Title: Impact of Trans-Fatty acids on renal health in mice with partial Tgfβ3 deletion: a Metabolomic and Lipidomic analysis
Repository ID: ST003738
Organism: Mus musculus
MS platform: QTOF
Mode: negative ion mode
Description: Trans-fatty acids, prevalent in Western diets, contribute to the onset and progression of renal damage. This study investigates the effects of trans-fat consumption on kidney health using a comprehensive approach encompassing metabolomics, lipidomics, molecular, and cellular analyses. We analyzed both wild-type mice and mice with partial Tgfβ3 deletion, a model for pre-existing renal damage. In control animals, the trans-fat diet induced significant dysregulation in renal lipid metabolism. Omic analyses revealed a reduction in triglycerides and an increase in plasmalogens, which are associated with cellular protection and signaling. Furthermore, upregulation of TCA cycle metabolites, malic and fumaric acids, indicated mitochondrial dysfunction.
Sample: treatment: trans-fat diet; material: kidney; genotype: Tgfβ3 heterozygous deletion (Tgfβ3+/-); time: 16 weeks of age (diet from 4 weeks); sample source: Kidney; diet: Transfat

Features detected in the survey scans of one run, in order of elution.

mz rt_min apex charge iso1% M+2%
488.163 3.05 1.2e3 - - -
566.183 3.05 9.3e2 - - -
188.949 3.07 9.7e2 - - -
242.979 3.07 9.0e2 - - -
241.058 3.09 9.1e2 - - -
506.325 3.10 3.0e3 1 35 -
664.383 3.10 1.9e3 1 39 -
552.332 3.10 1.0e3 - - -
423.253 3.12 2.1e3 1 26 -
634.334 3.12 1.1e3 - - -
430.047 3.14 1.0e3 - - -
256.012 3.14 1.0e3 - - -
528.309 3.15 3.2e3 1 31 -
551.086 3.19 1.1e3 - - -
610.372 3.22 2.0e3 1 33 -
464.163 3.24 2.3e3 - - -
445.239 3.24 2.3e3 1 27 -
365.237 3.24 1.7e3 - - -
311.962 3.24 1.1e3 - - -
256.954 3.25 1.7e3 - - -
542.180 3.25 1.0e3 - - -
706.425 3.25 9.7e2 - - -
438.298 3.29 1.3e3 - - -
248.963 3.29 1.1e3 - - -
690.398 3.29 1.0e3 - - -
729.384 3.34 2.5e3 1 43 -
352.856 3.34 1.8e3 - - -
221.949 3.34 1.3e3 - - -
432.279 3.34 1.2e3 - - -
296.992 3.34 1.0e3 - - -
604.358 3.34 9.1e2 - - -
194.923 3.35 8.9e2 - - -
435.252 3.37 1.4e3 - - -
711.417 3.39 1.7e3 1 52 -
256.949 3.39 1.1e3 - - -
618.340 3.40 1.8e3 1 41 -
578.346 3.42 2.6e3 1 38 -
592.201 3.42 1.1e3 - - -
152.994 3.42 9.7e2 - - -
464.164 3.44 1.9e3 1 34 48
417.241 3.44 1.5e3 - - -
399.148 3.44 1.2e3 - - -
248.963 3.44 1.0e3 - - -
430.166 3.45 1.6e3 - - -
419.241 3.45 1.3e3 - - -
253.217 3.47 1.9e3 - - -
409.263 3.47 1.1e3 - - -
230.956 3.47 9.9e2 - - -
466.330 3.49 1.6e3 - - -
90.998 3.50 2.5e3 - - -
415.192 3.52 1.6e3 - - -
592.362 3.52 1.6e3 - - -
256.935 3.52 1.0e3 - - -
527.355 3.54 2.1e3 - - -
389.194 3.55 2.0e3 1 28 -
151.895 3.55 1.4e3 - - -
444.146 3.55 1.1e3 - - -
672.027 3.55 9.8e2 - - -
652.383 3.57 2.5e3 1 34 21
235.925 3.57 1.7e3 - - -
530.287 3.57 1.0e3 - - -
221.977 3.57 9.1e2 - - -
387.197 3.59 1.2e3 - - -
152.898 3.59 1.2e3 - - -
299.026 3.59 1.1e3 - - -
628.363 3.59 9.7e2 - - -
636.386 3.60 1.1e3 - - -
262.860 3.60 1.0e3 - - -
176.950 3.60 9.6e2 - - -
668.413 3.62 1.9e3 1 31 -
606.377 3.62 1.1e3 - - -
594.343 3.64 1.8e3 1 36 -
217.861 3.65 1.6e3 - - -
480.150 3.65 1.5e3 - - -
511.305 3.65 1.3e3 - - -
449.268 3.65 1.1e3 - - -
498.211 3.65 1.1e3 - - -
114.949 3.65 9.9e2 - - -
473.309 3.65 9.5e2 - - -
806.216 3.65 8.9e2 1 70 -
198.966 3.67 2.1e3 - - -
401.291 3.67 1.3e3 - - -
464.311 3.72 1.2e3 - - -
596.356 3.74 1.8e3 1 40 -
588.332 3.77 1.2e3 - - -
395.220 3.80 1.2e3 - - -
473.164 3.80 1.0e3 - - -
580.234 3.82 1.3e3 - - -
504.183 3.82 1.2e3 - - -
625.232 3.82 9.3e2 - - -
283.264 3.84 3.0e3 1 26 -
548.297 3.84 2.8e3 1 27 -
666.398 3.84 2.6e3 1 34 -
461.215 3.84 1.0e3 - - -
463.209 3.85 1.1e3 - - -
684.410 3.85 9.3e2 - - -
568.196 3.87 1.7e3 1 45 -
470.161 3.89 3.2e3 1 30 -
425.163 3.89 3.0e3 1 24 -
439.208 3.89 2.9e3 1 22 106
